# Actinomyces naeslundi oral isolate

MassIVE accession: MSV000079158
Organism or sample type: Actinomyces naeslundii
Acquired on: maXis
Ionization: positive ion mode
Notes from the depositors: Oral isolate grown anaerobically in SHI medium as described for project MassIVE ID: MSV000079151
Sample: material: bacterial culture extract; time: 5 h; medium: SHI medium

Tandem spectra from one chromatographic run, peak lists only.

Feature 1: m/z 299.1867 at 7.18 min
121.0705 (13), 140.0413 (13), 142.9555 (16), 160.0369 (16), 164.9432 (12), 175.9189 (13), 189.9208 (13), 211.1262 (12), 233.1250 (11), 239.1157 (11), 249.0085 (14), 250.9341 (12), 257.2438 (17), 257.9721 (11), 267.1302 (11), 277.1098 (11), 297.2375 (11), 299.1836 (100)

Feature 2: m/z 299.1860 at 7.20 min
124.9642 (8), 169.1021 (10), 181.9271 (10), 184.9351 (11), 201.0982 (8), 213.0740 (9), 218.9914 (11), 219.9614 (10), 233.1129 (8), 235.0556 (9), 239.2308 (14), 254.0079 (8), 254.0904 (8), 257.2465 (12), 274.8914 (11), 277.9753 (9), 295.0184 (9), 299.1819 (100)

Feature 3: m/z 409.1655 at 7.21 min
176.9817 (8), 211.1436 (9), 212.9491 (8), 230.0329 (9), 238.8974 (7), 267.2700 (7), 267.9471 (8), 282.9713 (8), 285.1180 (9), 289.1039 (6), 322.3230 (7), 325.2487 (6), 341.2549 (7), 342.2482 (9), 362.0322 (8), 384.1916 (7), 386.1445 (8), 409.1617 (100)

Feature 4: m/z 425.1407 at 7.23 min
158.9311 (15), 198.9141 (10), 220.9336 (10), 232.9276 (13), 252.9559 (10), 258.8904 (12), 269.9577 (10), 288.9178 (11), 288.9449 (10), 300.8858 (10), 301.8774 (11), 323.9042 (10), 347.1143 (10), 355.0082 (10), 358.0521 (10), 384.1175 (10), 423.2646 (12), 425.1369 (100)

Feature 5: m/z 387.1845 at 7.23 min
103.0503 (9), 105.0678 (100), 119.0838 (10), 121.0656 (10), 208.0865 (8), 218.9207 (8), 230.9333 (9), 247.9263 (8), 265.8987 (9), 268.1246 (10), 304.0910 (9), 316.9610 (8), 318.0958 (9), 338.9756 (9), 342.2409 (8), 349.0265 (8), 366.9984 (8), 385.1558 (8)

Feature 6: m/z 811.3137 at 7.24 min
329.3497 (10), 331.1254 (8), 362.9151 (12), 423.2646 (8), 425.1319 (100), 426.1360 (21), 428.1153 (10), 456.9217 (11), 460.0751 (10), 498.9269 (8), 521.6375 (8), 555.3560 (10), 597.8277 (9), 622.8871 (9), 623.0411 (8), 657.0081 (8), 751.0013 (8), 756.4761 (9)

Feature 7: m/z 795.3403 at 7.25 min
136.0081 (7), 175.0568 (6), 310.3208 (7), 329.9711 (8), 401.3079 (7), 409.1612 (100), 409.7315 (6), 409.9333 (6), 410.1675 (26), 411.1713 (8), 429.2347 (6), 583.2610 (11), 622.0369 (6), 631.2145 (8), 643.9871 (6), 652.0591 (7), 733.1004 (6), 734.0707 (6)

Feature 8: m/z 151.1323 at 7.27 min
107.0716 (4), 120.0805 (13), 132.0030 (4), 134.0954 (36), 135.1035 (100), 136.1068 (9), 151.1299 (18)

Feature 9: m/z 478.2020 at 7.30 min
106.0649 (7), 243.1116 (7), 253.0998 (9), 269.1288 (10), 271.1073 (10), 297.1214 (30), 298.1228 (9), 328.1471 (9), 330.1592 (13), 332.1765 (12), 342.1516 (8), 376.1747 (7), 390.1822 (22), 450.1991 (12), 451.2092 (9), 460.1815 (16), 475.3454 (8), 478.1979 (100)

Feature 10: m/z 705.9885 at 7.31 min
298.1580 (9), 357.1564 (16), 372.1826 (10), 410.1510 (10), 423.8831 (10), 462.2249 (15), 463.2052 (21), 493.1339 (10), 579.3122 (14), 582.2457 (10), 585.2574 (13), 595.9898 (10), 620.5139 (11), 624.0699 (10), 644.0085 (100), 645.0114 (29), 652.0287 (11), 690.0510 (10)

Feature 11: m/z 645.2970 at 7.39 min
343.1619 (8), 344.1736 (7), 371.1736 (6), 386.1864 (13), 387.1868 (12), 404.1937 (9), 416.1963 (39), 417.2000 (17), 418.1706 (12), 418.2016 (7), 447.2119 (9), 448.2213 (9), 581.2364 (100), 582.2419 (38), 583.2436 (8), 613.2631 (23), 614.2680 (11), 615.2698 (10)

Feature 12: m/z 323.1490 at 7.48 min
111.0789 (10), 119.9607 (10), 140.9094 (12), 147.0728 (9), 177.1247 (9), 179.1035 (9), 186.9270 (9), 215.0715 (11), 236.1125 (9), 240.9751 (12), 251.1234 (40), 260.0701 (9), 262.1473 (9), 267.2147 (11), 280.1797 (11), 281.1497 (9), 296.9975 (12), 323.1457 (100)
